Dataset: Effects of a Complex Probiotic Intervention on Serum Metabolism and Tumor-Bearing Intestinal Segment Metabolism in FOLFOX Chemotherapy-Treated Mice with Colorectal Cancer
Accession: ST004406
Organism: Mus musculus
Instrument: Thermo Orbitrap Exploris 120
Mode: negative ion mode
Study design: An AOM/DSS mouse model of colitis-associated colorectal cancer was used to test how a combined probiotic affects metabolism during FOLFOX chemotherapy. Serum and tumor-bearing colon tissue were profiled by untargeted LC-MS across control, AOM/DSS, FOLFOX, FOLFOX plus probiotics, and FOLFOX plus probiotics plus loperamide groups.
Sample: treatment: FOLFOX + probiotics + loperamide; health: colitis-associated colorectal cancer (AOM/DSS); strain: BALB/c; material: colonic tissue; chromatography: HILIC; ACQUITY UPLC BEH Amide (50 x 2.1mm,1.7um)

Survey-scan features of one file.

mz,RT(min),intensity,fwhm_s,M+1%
109.040,1.81,9.6e5,18,-
106.041,1.81,9.2e5,22,-
871.527,1.81,6.8e5,3,47
572.240,1.81,6.0e5,5,-
1009.614,1.81,5.4e5,3,71
856.506,1.81,4.2e5,4,-
190.017,1.81,4.2e5,3,-
114.019,1.81,4.1e5,40,-
453.164,1.81,3.6e5,4,-
899.587,1.81,3.6e5,3,-
502.292,1.81,3.4e5,3,-
1051.554,1.81,3.3e5,3,-
1067.529,1.81,2.3e5,3,-
714.352,1.81,2.1e5,3,-
169.061,1.81,2.0e5,13,-
390.169,1.81,2.0e5,3,-
574.238,1.81,1.8e5,3,-
272.070,1.81,1.7e5,5,-
103.029,1.81,1.5e5,29,-
478.292,1.82,1.3e6,4,-
951.572,1.82,1.0e6,3,60
1037.578,1.82,8.6e5,3,66
652.310,1.82,5.6e5,3,-
98.021,1.82,4.9e5,11,-
855.498,1.82,4.5e5,4,-
499.277,1.82,4.4e5,3,-
95.280,1.82,3.9e5,3,-
670.356,1.82,3.3e5,5,-
845.552,1.82,3.0e5,3,-
781.500,1.82,1.9e5,3,-
808.509,1.83,1.4e6,3,43
832.508,1.83,9.9e5,4,-
1009.547,1.83,9.1e5,3,69
612.313,1.83,8.2e5,3,-
90.059,1.83,7.3e5,3,-
688.297,1.83,7.1e5,3,44
254.032,1.83,5.4e5,4,-
92.726,1.83,5.3e5,3,-
429.097,1.83,5.3e5,4,-
704.270,1.83,4.7e5,3,-
608.391,1.83,4.7e5,4,-
873.573,1.83,3.2e5,3,-
421.192,1.83,3.0e5,5,-
90.171,1.83,3.0e5,3,-
537.232,1.83,2.9e5,3,-
616.346,1.83,2.9e5,3,59
1035.561,1.83,2.8e5,3,-
92.837,1.83,2.7e5,3,-
358.197,1.83,2.6e5,5,-
197.056,1.83,2.5e5,27,-
277.050,1.83,2.2e5,5,-
343.051,1.83,2.2e5,4,-
830.492,1.83,2.1e5,3,-
160.935,1.83,1.9e5,7,-
95.976,1.83,1.9e5,31,-
115.998,1.83,1.8e5,7,-
415.268,1.83,1.7e5,5,-
100.004,1.85,1.5e6,39,-
962.559,1.85,1.5e6,3,55
1037.645,1.85,1.1e6,3,63
782.495,1.85,1.1e6,3,51
1013.578,1.85,9.1e5,3,-
986.557,1.85,8.9e5,4,65
290.051,1.85,8.8e5,29,-
1011.562,1.85,8.0e5,3,68
210.016,1.85,8.0e5,11,-
272.040,1.85,8.0e5,23,-
628.308,1.85,7.3e5,4,37
610.296,1.85,7.1e5,3,-
205.028,1.85,6.7e5,9,-
959.644,1.85,6.1e5,3,57
488.089,1.85,4.6e5,17,-
290.019,1.85,3.7e5,4,-
309.014,1.85,3.3e5,4,-
255.046,1.85,2.8e5,9,-
179.032,1.85,2.7e5,18,-
699.384,1.85,2.6e5,3,-
140.986,1.85,2.2e5,22,-
434.266,1.85,2.2e5,3,-
477.216,1.85,1.9e5,3,-
219.175,1.85,1.9e5,43,-
127.014,1.85,1.6e5,5,-
227.066,1.85,1.4e5,11,-
233.029,1.86,1.1e6,33,-
476.276,1.86,1.0e6,3,-
275.008,1.86,1.0e6,5,-
784.510,1.86,9.5e5,3,38
414.125,1.86,9.5e5,5,-
236.041,1.86,8.6e5,4,-
250.057,1.86,7.0e5,4,-
74.932,1.86,5.7e5,3,-
261.090,1.86,5.4e5,3,-
848.402,1.86,5.1e5,3,50
831.499,1.86,5.0e5,3,-
251.977,1.86,4.9e5,5,-
276.035,1.86,4.9e5,6,-
293.036,1.86,4.3e5,3,-
759.366,1.86,3.3e5,3,-
258.024,1.86,2.9e5,5,-
268.030,1.86,2.9e5,51,-
275.051,1.86,2.6e5,4,-
119.034,1.86,2.6e5,7,-
126.030,1.86,2.4e5,6,-
215.018,1.86,2.3e5,6,-
114.936,1.86,2.2e5,62,-
356.170,1.86,1.5e5,6,-
583.335,1.87,1.3e6,3,-
130.014,1.87,8.3e5,23,-
258.054,1.87,7.4e5,6,-
985.548,1.87,6.4e5,3,-
621.386,1.87,4.8e5,3,-
508.339,1.87,3.9e5,3,-
756.389,1.87,3.6e5,3,-
607.373,1.87,3.3e5,3,-
624.385,1.87,3.3e5,3,-
405.203,1.87,3.0e5,5,-
177.990,1.87,2.7e5,9,-
158.082,1.87,2.7e5,3,-
606.375,1.87,2.6e5,5,-
250.038,1.87,2.3e5,4,-
392.032,1.87,2.1e5,15,-
249.002,1.87,1.9e5,3,-
367.098,1.87,1.6e5,39,-
277.216,1.87,1.4e5,29,-
521.259,1.88,1.1e6,4,26
760.510,1.88,6.5e5,4,49
556.318,1.88,5.6e5,6,-
758.495,1.88,5.2e5,3,51
321.049,1.88,4.7e5,7,-
568.360,1.88,4.4e5,4,-
477.139,1.88,3.9e5,3,-
658.356,1.88,3.3e5,3,-
171.040,1.88,2.2e5,13,-
389.289,1.88,2.0e5,42,-
131.993,1.88,1.4e5,5,-
687.185,1.89,1.6e6,3,24
457.061,1.89,1.1e6,3,18
506.323,1.89,8.2e5,3,37
788.419,1.89,8.0e5,3,-
349.075,1.89,7.0e5,12,-
72.993,1.89,4.0e5,41,-
704.361,1.89,2.4e5,4,-
593.110,1.89,1.9e5,5,-
571.128,1.90,1.6e6,5,25
263.039,1.90,1.4e6,5,-
610.370,1.90,1.3e6,3,-
129.019,1.90,9.5e5,13,-
280.066,1.90,8.8e5,7,-
914.435,1.90,7.6e5,3,36
241.057,1.90,6.7e5,3,-
504.307,1.90,5.3e5,3,-
637.306,1.90,3.9e5,3,-
223.038,1.90,3.6e5,3,-
841.188,1.90,3.5e5,3,-
235.108,1.90,3.3e5,3,-
188.056,1.90,2.9e5,7,-
239.076,1.90,2.6e5,20,-
279.013,1.90,2.6e5,7,-
709.167,1.90,2.1e5,4,-
839.208,1.90,1.5e5,3,-
303.049,1.91,1.7e6,5,-
1016.466,1.91,1.6e6,3,47
625.183,1.91,1.5e6,3,33
557.134,1.91,1.3e6,5,40
630.325,1.91,1.3e6,4,34
281.050,1.91,1.3e6,7,13
352.123,1.91,1.0e6,5,20
573.104,1.91,9.8e5,5,23
852.434,1.91,9.6e5,3,77
212.082,1.91,7.4e5,9,-
798.379,1.91,6.7e5,4,47
135.032,1.91,5.4e5,4,-
305.046,1.91,5.2e5,5,-
825.214,1.91,4.7e5,4,74
608.354,1.91,4.4e5,3,-
366.104,1.91,3.7e5,6,-
593.354,1.91,3.2e5,3,-
469.104,1.91,2.9e5,4,-
282.082,1.91,2.7e5,7,-
770.369,1.91,2.5e5,4,-
360.112,1.91,1.9e5,4,-
339.074,1.91,1.7e5,3,-
395.059,1.92,1.5e6,5,14
179.055,1.92,1.3e6,5,-
530.299,1.92,1.2e6,5,-
390.169,1.92,1.0e6,3,-
975.638,1.92,7.7e5,3,-
587.364,1.92,7.3e5,3,-
291.056,1.92,5.3e5,4,-
1093.478,1.92,4.6e5,3,-
307.033,1.92,4.6e5,4,-
620.130,1.92,4.4e5,7,-
672.333,1.92,4.1e5,3,-
582.341,1.92,3.7e5,3,-
532.297,1.92,3.3e5,4,-
204.047,1.92,3.1e5,5,-
670.319,1.92,2.7e5,3,-
696.369,1.92,2.3e5,6,-
289.036,1.92,2.2e5,7,-
647.163,1.92,2.2e5,3,-
771.374,1.92,2.1e5,3,-
83.155,1.92,1.8e5,3,-
502.291,1.92,1.8e5,3,-
217.011,1.93,1.5e6,5,-
453.164,1.93,9.5e5,3,-
189.055,1.93,7.7e5,5,-
265.118,1.93,7.2e5,3,-
566.380,1.93,6.9e5,3,-
596.391,1.93,6.5e5,3,-
1014.451,1.93,5.5e5,3,67
221.011,1.93,5.1e5,4,-
261.045,1.93,4.9e5,7,-
543.303,1.93,4.2e5,3,-
592.321,1.93,4.1e5,3,-
352.088,1.93,4.0e5,6,-
961.621,1.93,3.6e5,3,-
552.328,1.93,3.4e5,3,-
115.021,1.93,3.1e5,6,-
569.358,1.93,2.7e5,4,-
768.353,1.93,2.4e5,3,-
590.305,1.93,2.3e5,3,-
608.294,1.93,1.9e5,3,-
276.144,1.93,1.7e5,3,-
466.292,1.95,8.2e5,3,28
273.127,1.95,7.7e5,3,-
346.062,1.95,6.2e5,3,-
215.139,1.95,4.5e5,2,-
565.285,1.95,4.3e5,5,-
563.269,1.95,3.9e5,3,-
636.103,1.95,3.9e5,7,-
465.161,1.95,2.8e5,3,-
744.356,1.95,2.7e5,3,-
551.147,1.95,2.6e5,3,-
581.260,1.95,2.2e5,5,-
261.054,1.95,2.1e5,5,-
641.089,1.95,1.4e5,10,-
213.086,1.95,1.4e5,9,-
171.027,1.96,1.6e6,9,-
352.050,1.96,1.3e6,11,-
249.078,1.96,1.2e6,4,-
241.092,1.96,1.0e6,3,-
334.085,1.96,1.0e6,3,-
353.054,1.96,9.6e5,9,21
604.309,1.96,9.0e5,3,30
368.023,1.96,8.9e5,11,14
570.376,1.96,8.8e5,3,-
290.059,1.96,8.4e5,9,-
293.113,1.96,6.6e5,3,-
277.023,1.96,5.0e5,7,-
254.032,1.96,4.9e5,4,-
438.125,1.96,4.1e5,3,-
325.031,1.96,3.9e5,9,-
145.050,1.96,3.6e5,5,-
988.437,1.96,3.3e5,3,-
368.044,1.96,3.1e5,4,-
248.082,1.96,2.5e5,3,-
742.339,1.96,1.6e5,3,-
271.227,1.96,1.5e5,4,-
161.035,1.96,1.5e5,10,-
734.409,1.96,1.4e5,3,-
466.329,1.97,1.4e6,3,24
540.365,1.97,1.3e6,3,35
537.254,1.97,9.4e5,3,22
553.228,1.97,6.5e5,3,-
210.037,1.97,5.1e5,8,-
377.195,1.97,4.3e5,2,-
543.339,1.97,4.2e5,3,-
303.093,1.97,3.6e5,11,-
526.313,1.97,3.4e5,3,-
564.290,1.97,3.4e5,3,-
580.264,1.97,2.8e5,3,-
384.018,1.97,2.8e5,3,-
534.279,1.97,2.5e5,3,-
189.975,1.97,2.4e5,7,-
275.057,1.97,2.4e5,8,-
732.393,1.97,2.2e5,3,-
347.081,1.97,1.7e5,3,-
276.086,1.97,1.5e5,3,-
450.261,1.98,8.0e5,3,22
240.098,1.98,4.7e5,11,-
211.082,1.98,4.2e5,5,-
174.001,1.98,4.0e5,9,-
122.024,1.98,2.3e5,3,-
341.004,1.98,1.9e5,11,-
215.048,1.98,1.4e5,7,-
247.013,1.99,5.5e5,10,-
365.049,1.99,4.5e5,13,-
294.112,1.99,4.0e5,2,-
231.035,1.99,3.4e5,10,-
171.014,1.99,3.2e5,11,-
251.977,1.99,2.5e5,9,-
159.029,1.99,1.7e5,13,-
234.009,1.99,1.4e5,6,-
146.982,1.99,1.4e5,6,-
283.081,2.00,1.4e6,2,-
99.008,2.00,6.7e5,27,-
523.275,2.00,2.6e5,3,-
453.001,2.00,2.2e5,7,-
259.129,2.00,1.5e5,3,-
280.096,2.01,4.7e5,3,-
111.020,2.02,1.4e6,4,-
239.987,2.02,3.9e5,3,-
347.035,2.02,3.3e5,3,-
196.047,2.02,2.5e5,4,-
307.042,2.02,2.4e5,3,-
418.109,2.02,2.0e5,3,-
158.988,2.02,1.4e5,6,-
217.002,2.03,1.3e6,7,7
180.027,2.03,2.5e5,5,-
237.007,2.03,1.8e5,32,-
235.973,2.03,1.5e5,7,-
256.093,2.04,3.3e5,3,-
240.035,2.04,2.6e5,36,-
202.026,2.04,1.7e5,7,-
201.057,2.06,5.4e5,3,-
174.016,2.06,2.4e5,3,-
288.965,2.06,1.6e5,3,-
209.948,2.07,1.5e6,19,14
287.057,2.07,9.8e5,3,-
284.061,2.07,5.3e5,12,-
119.947,2.07,3.9e5,22,-
274.017,2.07,2.6e5,3,-
225.926,2.07,2.4e5,22,-
286.060,2.07,2.2e5,3,-
387.031,2.07,2.0e5,4,-
257.043,2.07,1.5e5,8,-
269.054,2.08,5.2e5,5,13
233.077,2.08,4.0e5,5,-
241.119,2.08,2.8e5,3,-
197.066,2.08,2.6e5,4,-
407.279,2.09,1.6e6,4,26
453.284,2.09,3.8e5,4,32
467.300,2.09,1.5e5,5,-
369.227,2.10,1.6e6,8,22
291.044,2.10,9.1e5,4,13
354.039,2.10,4.2e5,4,-
235.039,2.10,3.6e5,3,-
213.066,2.10,3.1e5,4,-
305.055,2.10,2.3e5,3,-
530.278,2.10,1.9e5,3,-
204.012,2.11,3.0e5,4,-
247.042,2.11,2.4e5,4,-
265.118,2.11,1.4e5,3,-
184.047,2.11,1.4e5,4,-
339.013,2.12,2.5e5,3,-
183.002,2.12,2.0e5,13,-
191.082,2.13,2.5e5,4,-
172.994,2.15,1.7e5,7,-
129.030,2.16,1.2e6,3,-
86.024,2.16,5.6e5,13,-
201.124,2.16,4.7e5,3,-
259.075,2.16,3.7e5,3,-
363.151,2.16,2.4e5,3,-
188.971,2.16,2.4e5,7,-
214.007,2.16,1.6e5,4,-
187.009,2.17,3.9e5,9,-
231.134,2.17,3.3e5,3,-
300.155,2.17,1.7e5,3,-
306.057,2.18,1.2e6,5,9
278.054,2.18,1.0e6,4,-
251.103,2.18,9.9e5,3,14
328.039,2.18,7.9e5,4,11
306.070,2.18,6.1e5,4,13
464.177,2.18,6.0e5,3,28
202.987,2.18,4.0e5,9,-
303.093,2.18,3.7e5,5,-
153.030,2.18,3.5e5,4,-
322.044,2.18,3.5e5,4,-
280.051,2.18,3.1e5,4,-
344.013,2.18,2.9e5,4,-
341.109,2.18,2.6e5,5,-
340.068,2.18,2.6e5,3,-
510.157,2.18,2.2e5,5,-
342.058,2.18,1.7e5,4,-
319.069,2.18,1.5e5,4,-
336.080,2.18,1.5e5,3,-
369.053,2.18,1.4e5,3,-
204.030,2.19,1.1e6,5,-
127.001,2.19,7.6e5,18,-
548.158,2.19,6.8e5,3,25
545.183,2.19,5.3e5,3,27
521.139,2.19,3.3e5,3,-
324.080,2.19,2.9e5,5,-
422.057,2.19,2.9e5,5,16
791.243,2.19,2.8e5,3,33
142.975,2.19,2.5e5,16,-
325.064,2.19,1.7e5,4,-
157.025,2.20,3.8e5,9,-
330.166,2.20,1.9e5,6,-
393.161,2.20,1.8e5,5,-
142.050,2.20,1.6e5,5,-
406.083,2.20,1.4e5,5,-
162.939,2.21,6.2e5,33,-
340.054,2.21,1.9e5,5,-
203.028,2.21,1.6e5,6,-
229.007,2.22,1.9e5,15,-
255.046,2.24,1.8e5,34,-
101.981,2.24,1.5e5,21,-
394.161,2.25,2.3e5,5,-
134.047,2.26,4.2e5,33,-
